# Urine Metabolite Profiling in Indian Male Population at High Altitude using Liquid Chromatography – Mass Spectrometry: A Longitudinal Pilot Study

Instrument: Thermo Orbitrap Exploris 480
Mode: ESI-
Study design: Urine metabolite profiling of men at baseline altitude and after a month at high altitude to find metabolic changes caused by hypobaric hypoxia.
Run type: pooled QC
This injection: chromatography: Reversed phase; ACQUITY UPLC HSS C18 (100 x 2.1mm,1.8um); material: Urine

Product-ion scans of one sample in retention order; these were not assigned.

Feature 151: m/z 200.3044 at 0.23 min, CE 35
87.0449 Th, 2
162.8387 Th, 100
163.8395 Th, 2
164.8358 Th, 87

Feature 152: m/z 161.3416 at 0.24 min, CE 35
59.0137 Th, 100
71.0137 Th, 34
73.0292 Th, 48
85.0293 Th, 58
99.0449 Th, 60
101.0242 Th, 40
113.0240 Th, 29
118.0299 Th, 38
125.8731 Th, 78

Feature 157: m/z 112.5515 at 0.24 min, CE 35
68.0014 Th, 13
68.9956 Th, 100
69.0345 Th, 14
85.0292 Th, 15

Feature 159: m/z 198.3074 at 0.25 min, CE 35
160.8417 Th, 34
162.8387 Th, 100

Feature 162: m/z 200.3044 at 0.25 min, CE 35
87.0450 Th, 3
113.0606 Th, 2
158.1183 Th, 2
162.8387 Th, 100
163.8390 Th, 2
164.8358 Th, 89
165.8359 Th, 2

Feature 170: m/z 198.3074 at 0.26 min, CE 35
160.8418 Th, 36
162.8387 Th, 100
163.8392 Th, 3

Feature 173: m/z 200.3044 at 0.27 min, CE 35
87.0450 Th, 3
158.1181 Th, 3
162.8387 Th, 100
163.8390 Th, 2
164.8358 Th, 95

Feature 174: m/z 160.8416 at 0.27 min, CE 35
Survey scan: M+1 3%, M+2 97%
57.0345 Th, 2
59.0137 Th, 3
73.0294 Th, 2
85.0292 Th, 2
99.0449 Th, 2
113.0246 Th, 1
118.0296 Th, 1
125.8729 Th, 3
131.0349 Th, 1
160.8417 Th, 100

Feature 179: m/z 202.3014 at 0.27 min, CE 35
164.8357 Th, 100
165.8361 Th, 2
166.8328 Th, 29

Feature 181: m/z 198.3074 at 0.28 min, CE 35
160.8416 Th, 36
162.8387 Th, 100

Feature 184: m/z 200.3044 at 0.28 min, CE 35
87.0450 Th, 3
162.8388 Th, 100
163.8389 Th, 3
164.8358 Th, 90

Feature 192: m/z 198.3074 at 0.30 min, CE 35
160.8417 Th, 36
162.8387 Th, 100
163.8390 Th, 2

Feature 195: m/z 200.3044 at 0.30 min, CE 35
162.8387 Th, 100
163.8391 Th, 3
164.8357 Th, 89
165.8361 Th, 3

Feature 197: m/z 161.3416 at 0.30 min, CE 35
57.0345 Th, 36
59.0137 Th, 98
73.0293 Th, 72
85.0293 Th, 64
89.0242 Th, 52
99.0449 Th, 67
118.0295 Th, 56
125.8730 Th, 100
131.0348 Th, 44
139.1720 Th, 32

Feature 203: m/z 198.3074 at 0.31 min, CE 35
160.8417 Th, 39
162.8387 Th, 100

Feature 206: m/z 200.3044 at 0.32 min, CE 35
87.0450 Th, 2
162.8387 Th, 100
163.8391 Th, 2
164.8358 Th, 86
165.8361 Th, 2

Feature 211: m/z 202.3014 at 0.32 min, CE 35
59.0137 Th, 2
164.8357 Th, 100
165.8362 Th, 2
166.8328 Th, 29

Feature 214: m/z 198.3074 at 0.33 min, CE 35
160.8417 Th, 40
162.8387 Th, 100
163.8394 Th, 3

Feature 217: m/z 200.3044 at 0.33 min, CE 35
162.8387 Th, 100
164.8358 Th, 81

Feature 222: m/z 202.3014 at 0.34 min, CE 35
59.0137 Th, 2
164.8357 Th, 100
165.8360 Th, 2
166.8327 Th, 31

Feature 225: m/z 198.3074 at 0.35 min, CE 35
74.0246 Th, 2
160.8416 Th, 38
162.8387 Th, 100
163.8390 Th, 2

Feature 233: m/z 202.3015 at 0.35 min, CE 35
164.8357 Th, 100
166.8328 Th, 30

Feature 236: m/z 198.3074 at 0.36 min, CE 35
160.8416 Th, 36
162.8387 Th, 100
163.8388 Th, 2

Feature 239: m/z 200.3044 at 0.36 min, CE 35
162.8387 Th, 100
163.8392 Th, 2
164.8357 Th, 88

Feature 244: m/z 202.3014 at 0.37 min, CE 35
164.8358 Th, 100
166.8327 Th, 29

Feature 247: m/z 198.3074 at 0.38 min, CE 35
160.8417 Th, 39
162.8387 Th, 100

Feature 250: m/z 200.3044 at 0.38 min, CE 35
162.8387 Th, 100
164.8357 Th, 91

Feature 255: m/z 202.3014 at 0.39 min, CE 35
164.8357 Th, 100
166.8328 Th, 33

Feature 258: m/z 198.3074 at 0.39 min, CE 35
160.8417 Th, 36
162.8387 Th, 100
163.8391 Th, 3

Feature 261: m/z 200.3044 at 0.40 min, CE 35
87.0449 Th, 2
158.1180 Th, 2
162.8387 Th, 100
163.8392 Th, 2
164.8357 Th, 85

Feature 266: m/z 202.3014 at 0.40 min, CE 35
164.8357 Th, 100
165.8360 Th, 2
166.8328 Th, 32

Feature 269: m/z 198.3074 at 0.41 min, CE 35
160.8417 Th, 35
162.8387 Th, 100

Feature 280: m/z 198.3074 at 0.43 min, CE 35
160.8417 Th, 40
162.8387 Th, 100

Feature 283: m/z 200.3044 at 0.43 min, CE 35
87.0449 Th, 2
158.1183 Th, 2
162.8387 Th, 100
163.8391 Th, 3
164.8358 Th, 89

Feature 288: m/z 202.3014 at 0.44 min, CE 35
59.0136 Th, 2
164.8358 Th, 100
165.8363 Th, 3
166.8328 Th, 33

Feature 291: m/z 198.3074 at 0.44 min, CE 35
160.8417 Th, 37
162.8387 Th, 100

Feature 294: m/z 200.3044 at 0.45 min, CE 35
162.8388 Th, 100
163.8391 Th, 2
164.8358 Th, 90
165.8360 Th, 3

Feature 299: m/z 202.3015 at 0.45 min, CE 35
164.8357 Th, 100
165.8361 Th, 2
166.8328 Th, 28

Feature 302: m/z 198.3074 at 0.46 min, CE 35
160.8417 Th, 36
162.8387 Th, 100

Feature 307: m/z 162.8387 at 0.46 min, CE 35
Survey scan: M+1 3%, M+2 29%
44.9982 Th, 2
93.0343 Th, 4
118.0296 Th, 4
119.0501 Th, 12
120.0453 Th, 8
125.9369 Th, 1
127.8699 Th, 2
136.0401 Th, 13
159.1403 Th, 1
162.8387 Th, 100

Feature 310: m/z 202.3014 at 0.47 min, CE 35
164.8358 Th, 100
166.8328 Th, 31

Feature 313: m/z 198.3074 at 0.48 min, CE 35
160.8417 Th, 33
162.8387 Th, 100
163.8391 Th, 3

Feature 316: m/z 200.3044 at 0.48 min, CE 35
87.0450 Th, 3
162.8387 Th, 100
163.8395 Th, 2
164.8358 Th, 90

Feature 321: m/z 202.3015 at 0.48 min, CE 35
164.8357 Th, 100
165.8360 Th, 2
166.8328 Th, 30

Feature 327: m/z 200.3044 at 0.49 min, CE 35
87.0448 Th, 2
162.8387 Th, 100
164.8357 Th, 91

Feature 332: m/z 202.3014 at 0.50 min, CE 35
164.8357 Th, 100
166.8327 Th, 31

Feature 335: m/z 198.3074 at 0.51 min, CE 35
160.8417 Th, 38
162.8387 Th, 100
163.8388 Th, 2

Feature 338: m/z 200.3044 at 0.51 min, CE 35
162.8387 Th, 100
164.8357 Th, 90

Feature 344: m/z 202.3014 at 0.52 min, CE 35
59.0138 Th, 2
164.8357 Th, 100
165.8362 Th, 2
166.8328 Th, 33

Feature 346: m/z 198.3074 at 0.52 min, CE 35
160.8417 Th, 39
162.8387 Th, 100
163.8394 Th, 2

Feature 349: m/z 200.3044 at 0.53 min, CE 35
158.1179 Th, 2
162.8387 Th, 100
164.8357 Th, 92
165.8362 Th, 3

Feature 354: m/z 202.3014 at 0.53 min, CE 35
164.8357 Th, 100
166.8328 Th, 31

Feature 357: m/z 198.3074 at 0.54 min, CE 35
160.8417 Th, 40
162.8387 Th, 100
163.8392 Th, 2

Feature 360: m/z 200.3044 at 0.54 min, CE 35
87.0448 Th, 3
162.8387 Th, 100
163.8387 Th, 2
164.8357 Th, 90

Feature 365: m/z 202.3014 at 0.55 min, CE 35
164.8357 Th, 100
165.8361 Th, 2
166.8328 Th, 31

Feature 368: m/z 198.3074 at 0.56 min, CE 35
74.0248 Th, 2
155.1075 Th, 2
160.8417 Th, 33
162.8387 Th, 100
163.8391 Th, 3

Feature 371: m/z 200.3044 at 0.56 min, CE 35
57.0345 Th, 2
59.0137 Th, 3
87.0449 Th, 4
128.9676 Th, 8
139.1126 Th, 2
154.9153 Th, 3
155.1073 Th, 2
158.1185 Th, 3
162.8387 Th, 100
164.8357 Th, 92

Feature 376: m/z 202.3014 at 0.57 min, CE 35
59.0137 Th, 4
129.9682 Th, 4
130.9651 Th, 3
130.9834 Th, 3
155.9785 Th, 3
156.9029 Th, 4
156.9124 Th, 3
156.9988 Th, 5
164.8357 Th, 100
166.8328 Th, 32

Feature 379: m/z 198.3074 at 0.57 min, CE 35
74.0245 Th, 4
155.1074 Th, 5
160.8417 Th, 35
162.8387 Th, 100

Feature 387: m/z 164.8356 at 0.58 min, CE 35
164.8357 Th, 100
164.9267 Th, 16
164.9346 Th, 6
165.0190 Th, 2
165.0413 Th, 44
165.0763 Th, 5
165.8359 Th, 3
166.0510 Th, 7
226.3808 Th, 4
226.3969 Th, 4

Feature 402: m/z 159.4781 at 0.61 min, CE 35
44.9982 Th, 24
70.9987 Th, 23
71.9995 Th, 2
86.9936 Th, 24
87.9944 Th, 3
102.9885 Th, 12
114.9885 Th, 100
115.9891 Th, 10
130.9834 Th, 81
131.9839 Th, 8

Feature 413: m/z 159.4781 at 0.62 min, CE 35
44.9982 Th, 24
70.9987 Th, 24
86.9936 Th, 23
87.9944 Th, 2
102.9885 Th, 11
114.9885 Th, 100
115.9890 Th, 10
130.9834 Th, 81
131.9839 Th, 7

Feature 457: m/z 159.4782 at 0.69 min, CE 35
44.9982 Th, 24
70.9987 Th, 24
71.9995 Th, 3
86.9936 Th, 23
87.9943 Th, 2
102.9885 Th, 11
114.9885 Th, 100
115.9891 Th, 11
130.9834 Th, 75
131.9840 Th, 9

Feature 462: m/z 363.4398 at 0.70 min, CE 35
114.9885 Th, 9
130.9833 Th, 6
158.9781 Th, 100
159.9790 Th, 12
164.9347 Th, 3
250.9029 Th, 3
266.8968 Th, 9
294.8925 Th, 6

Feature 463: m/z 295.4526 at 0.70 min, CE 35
114.9884 Th, 22
130.9833 Th, 16
154.0618 Th, 2
158.9781 Th, 100
159.9789 Th, 11
164.9347 Th, 3
222.9077 Th, 2
250.9026 Th, 4
266.8959 Th, 6

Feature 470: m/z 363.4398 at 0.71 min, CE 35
78.9588 Th, 43
96.9599 Th, 54
158.9781 Th, 48
242.8700 Th, 24
260.8720 Th, 100
266.8968 Th, 97
276.8463 Th, 45
278.8429 Th, 78
294.8917 Th, 31
317.9748 Th, 24

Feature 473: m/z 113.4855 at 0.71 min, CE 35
62.0000 Th, 63
68.0826 Th, 61
84.9907 Th, 100
90.9952 Th, 60

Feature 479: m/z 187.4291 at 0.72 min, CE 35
78.9590 Th, 7
118.8465 Th, 7
118.9418 Th, 100
119.0653 Th, 6
125.0967 Th, 10
147.0712 Th, 7
158.9342 Th, 98
181.2000 Th, 7

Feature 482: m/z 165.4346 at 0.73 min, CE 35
75.0086 Th, 2
78.9588 Th, 5
96.9599 Th, 100
96.9692 Th, 30
120.9450 Th, 3
136.9398 Th, 4

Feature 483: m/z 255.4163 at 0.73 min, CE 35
78.9588 Th, 96
96.9220 Th, 2
96.9598 Th, 71
96.9693 Th, 15
99.0086 Th, 2
115.0037 Th, 2
135.0299 Th, 3
175.0243 Th, 26
186.9290 Th, 100

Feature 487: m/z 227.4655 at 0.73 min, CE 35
78.9588 Th, 9
96.9694 Th, 9
113.0354 Th, 5
152.9173 Th, 21
158.9000 Th, 7
164.9266 Th, 17
180.9122 Th, 100
180.9215 Th, 13
181.0715 Th, 8
198.9223 Th, 8

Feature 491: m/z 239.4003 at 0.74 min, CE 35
74.0068 Th, 4
78.9588 Th, 100
96.9218 Th, 8
96.9599 Th, 61
96.9692 Th, 10
102.9566 Th, 3
120.0123 Th, 10
124.0073 Th, 6
178.8972 Th, 6
220.8896 Th, 10

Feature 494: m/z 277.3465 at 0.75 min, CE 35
78.9588 Th, 22
92.9277 Th, 13
96.9598 Th, 83
96.9693 Th, 37
98.9558 Th, 10
118.9418 Th, 43
138.9145 Th, 23
156.9149 Th, 77
156.9244 Th, 100
238.9003 Th, 12

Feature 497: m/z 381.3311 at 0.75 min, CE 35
92.9279 Th, 5
94.9250 Th, 7
96.9600 Th, 7
176.9000 Th, 3
238.8528 Th, 4
238.8767 Th, 4
260.8706 Th, 100
276.8554 Th, 4
312.8163 Th, 4
362.8224 Th, 23

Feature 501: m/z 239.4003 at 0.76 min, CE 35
74.0068 Th, 10
78.9588 Th, 100
94.9248 Th, 10
96.9219 Th, 39
96.9598 Th, 57
96.9692 Th, 9
120.0122 Th, 22
124.0071 Th, 13
178.8971 Th, 28
221.0660 Th, 9

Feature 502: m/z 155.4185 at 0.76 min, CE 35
78.9588 Th, 17
94.9248 Th, 4
96.9599 Th, 94
96.9693 Th, 100
136.9174 Th, 20

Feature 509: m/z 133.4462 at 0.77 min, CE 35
75.0086 Th, 8
78.9588 Th, 8
96.9693 Th, 100
115.0227 Th, 3

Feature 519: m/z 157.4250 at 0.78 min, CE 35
78.9588 Th, 15
96.9218 Th, 3
96.9599 Th, 49
96.9693 Th, 100
97.0040 Th, 9
98.9556 Th, 6
98.9735 Th, 3
113.0605 Th, 4
114.0306 Th, 10
138.9144 Th, 20

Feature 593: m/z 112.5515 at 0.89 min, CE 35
68.0015 Th, 100
68.0221 Th, 78
85.0292 Th, 54

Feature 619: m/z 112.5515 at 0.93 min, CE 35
68.0014 Th, 100
68.0221 Th, 41
68.9955 Th, 43
71.0136 Th, 28
85.0293 Th, 52

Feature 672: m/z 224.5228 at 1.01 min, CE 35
124.0071 Th, 100

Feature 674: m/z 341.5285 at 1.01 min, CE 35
85.0292 Th, 5
96.9598 Th, 100
129.0190 Th, 2
153.0302 Th, 6
243.0615 Th, 3

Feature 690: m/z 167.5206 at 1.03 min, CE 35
41.9985 Th, 11
69.0092 Th, 4
96.0200 Th, 7
97.0041 Th, 2
124.0150 Th, 100

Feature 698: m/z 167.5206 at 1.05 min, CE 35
41.9985 Th, 10
69.0093 Th, 3
96.0201 Th, 10
97.0041 Th, 3
124.0151 Th, 100
125.0184 Th, 4

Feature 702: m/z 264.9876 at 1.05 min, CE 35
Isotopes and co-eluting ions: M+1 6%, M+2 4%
96.9598 Th, 100
167.0206 Th, 2

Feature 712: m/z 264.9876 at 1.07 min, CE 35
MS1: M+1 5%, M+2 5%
96.9599 Th, 100

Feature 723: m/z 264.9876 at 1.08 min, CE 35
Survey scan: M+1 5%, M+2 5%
96.9598 Th, 100
167.0205 Th, 2

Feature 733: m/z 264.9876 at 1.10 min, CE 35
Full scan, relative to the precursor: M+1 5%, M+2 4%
96.9598 Th, 100

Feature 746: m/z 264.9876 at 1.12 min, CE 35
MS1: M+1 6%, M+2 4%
96.9598 Th, 100

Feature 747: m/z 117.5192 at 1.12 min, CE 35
73.0293 Th, 100
74.0327 Th, 4
99.0085 Th, 3

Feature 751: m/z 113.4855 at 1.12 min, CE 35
68.9956 Th, 100

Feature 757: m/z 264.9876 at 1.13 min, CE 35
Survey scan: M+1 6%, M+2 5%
96.9598 Th, 100
167.0205 Th, 2

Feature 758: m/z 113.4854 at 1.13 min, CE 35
68.9956 Th, 100

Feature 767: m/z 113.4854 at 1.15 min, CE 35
68.9956 Th, 100

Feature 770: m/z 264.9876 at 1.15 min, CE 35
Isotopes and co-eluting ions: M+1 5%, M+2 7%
96.9598 Th, 100

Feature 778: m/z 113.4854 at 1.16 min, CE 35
68.9956 Th, 100

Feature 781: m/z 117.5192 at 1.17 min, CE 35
73.0293 Th, 100
74.0326 Th, 4
99.0085 Th, 4

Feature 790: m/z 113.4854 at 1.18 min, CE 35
68.9956 Th, 100

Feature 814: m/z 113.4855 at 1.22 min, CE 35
68.9956 Th, 100

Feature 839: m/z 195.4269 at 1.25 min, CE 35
75.0086 Th, 3
96.9598 Th, 100
